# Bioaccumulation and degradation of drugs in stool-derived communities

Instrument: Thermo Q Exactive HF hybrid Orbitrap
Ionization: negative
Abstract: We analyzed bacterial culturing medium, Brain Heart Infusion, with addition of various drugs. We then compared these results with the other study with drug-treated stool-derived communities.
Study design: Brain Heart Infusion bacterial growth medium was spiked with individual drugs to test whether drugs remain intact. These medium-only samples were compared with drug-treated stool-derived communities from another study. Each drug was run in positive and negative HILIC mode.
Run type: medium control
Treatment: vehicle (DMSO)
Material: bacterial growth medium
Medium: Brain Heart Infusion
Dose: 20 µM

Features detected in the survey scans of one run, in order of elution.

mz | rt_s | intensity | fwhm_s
143.034 | 55 | 7.6e5 | 4
219.077 | 55 | 6.9e5 | 5
263.104 | 55 | 6.6e5 | 6
197.129 | 55 | 5.8e5 | 5
60.280 | 55 | 5.8e5 | 5
277.096 | 55 | 4.4e5 | 5
80.964 | 55 | 4.3e5 | 3
181.098 | 55 | 3.6e5 | 4
182.028 | 55 | 3.5e5 | 10
386.157 | 55 | 3.1e5 | 6
169.098 | 55 | 2.9e5 | 5
517.231 | 55 | 2.9e5 | 3
477.246 | 55 | 2.1e5 | 3
274.130 | 55 | 1.7e5 | 7
99.044 | 55 | 1.7e5 | 3
85.028 | 55 | 1.5e5 | 6
325.081 | 55 | 1.5e5 | 4
242.049 | 55 | 1.4e5 | 4
173.002 | 55 | 1.4e5 | 5
162.982 | 55 | 1.4e5 | 4
208.992 | 55 | 1.4e6 | 6
186.040 | 55 | 1.2e6 | 5
202.072 | 55 | 9.8e5 | 7
158.045 | 55 | 8.5e5 | 10
60.279 | 55 | 5.8e5 | 5
247.099 | 55 | 5.3e5 | 5
242.117 | 55 | 4.5e5 | 5
142.050 | 55 | 4.3e5 | 10
152.986 | 55 | 4.0e5 | 7
301.084 | 55 | 3.8e5 | 4
248.077 | 55 | 3.7e5 | 7
211.008 | 55 | 3.6e5 | 12
145.050 | 55 | 3.4e5 | 3
264.037 | 55 | 3.0e5 | 3
386.114 | 55 | 2.9e5 | 2
181.017 | 55 | 2.9e5 | 3
72.992 | 55 | 2.7e5 | 11
159.007 | 55 | 2.6e5 | 6
208.010 | 55 | 2.4e5 | 2
204.087 | 55 | 2.4e5 | 4
271.040 | 55 | 1.9e5 | 3
289.012 | 55 | 1.7e5 | 15
205.029 | 55 | 1.7e5 | 5
779.294 | 55 | 1.6e5 | 2
141.019 | 55 | 1.6e5 | 2
273.055 | 55 | 1.4e5 | 2
173.962 | 55 | 1.4e5 | 2
331.115 | 56 | 1.1e6 | 2
190.076 | 56 | 1.0e6 | 4
287.125 | 56 | 8.1e5 | 9
271.096 | 56 | 5.8e5 | 4
276.113 | 56 | 4.1e5 | 8
362.136 | 56 | 3.8e5 | 2
171.946 | 56 | 3.3e5 | 3
206.012 | 56 | 2.4e5 | 5
269.115 | 56 | 3.7e5 | 4
276.055 | 56 | 3.0e5 | 16
198.077 | 56 | 1.5e6 | 5
181.050 | 56 | 1.3e6 | 5
241.046 | 56 | 4.4e5 | 5
241.010 | 56 | 3.9e5 | 15
229.952 | 56 | 3.2e5 | 2
133.050 | 56 | 2.8e5 | 13
230.067 | 56 | 1.7e5 | 3
173.045 | 57 | 1.4e6 | 7
172.061 | 57 | 1.4e6 | 6
115.020 | 57 | 1.3e6 | 4
353.135 | 57 | 1.3e6 | 4
330.167 | 57 | 1.2e6 | 4
281.099 | 57 | 1.1e6 | 4
254.080 | 57 | 9.7e5 | 4
156.030 | 57 | 7.4e5 | 3
385.071 | 57 | 6.7e5 | 3
316.152 | 57 | 6.5e5 | 3
363.141 | 57 | 6.1e5 | 2
210.016 | 57 | 5.8e5 | 17
245.984 | 57 | 5.6e5 | 5
159.029 | 57 | 5.5e5 | 7
245.085 | 57 | 5.4e5 | 5
318.137 | 57 | 5.3e5 | 2
157.011 | 57 | 5.0e5 | 5
99.925 | 57 | 4.8e5 | 8
79.956 | 57 | 4.8e5 | 6
278.981 | 57 | 4.7e5 | 3
135.026 | 57 | 4.7e5 | 8
114.024 | 57 | 4.1e5 | 5
128.071 | 57 | 3.7e5 | 8
241.974 | 57 | 3.6e5 | 3
200.092 | 57 | 3.2e5 | 5
231.967 | 57 | 3.1e5 | 4
299.079 | 57 | 2.8e5 | 6
161.026 | 57 | 2.8e5 | 3
253.093 | 57 | 2.5e5 | 2
224.999 | 57 | 2.2e5 | 4
232.975 | 57 | 1.3e6 | 3
201.038 | 57 | 1.3e6 | 3
316.121 | 57 | 1.1e6 | 4
366.177 | 57 | 1.1e6 | 3
460.231 | 57 | 7.4e5 | 3
71.013 | 57 | 5.2e5 | 3
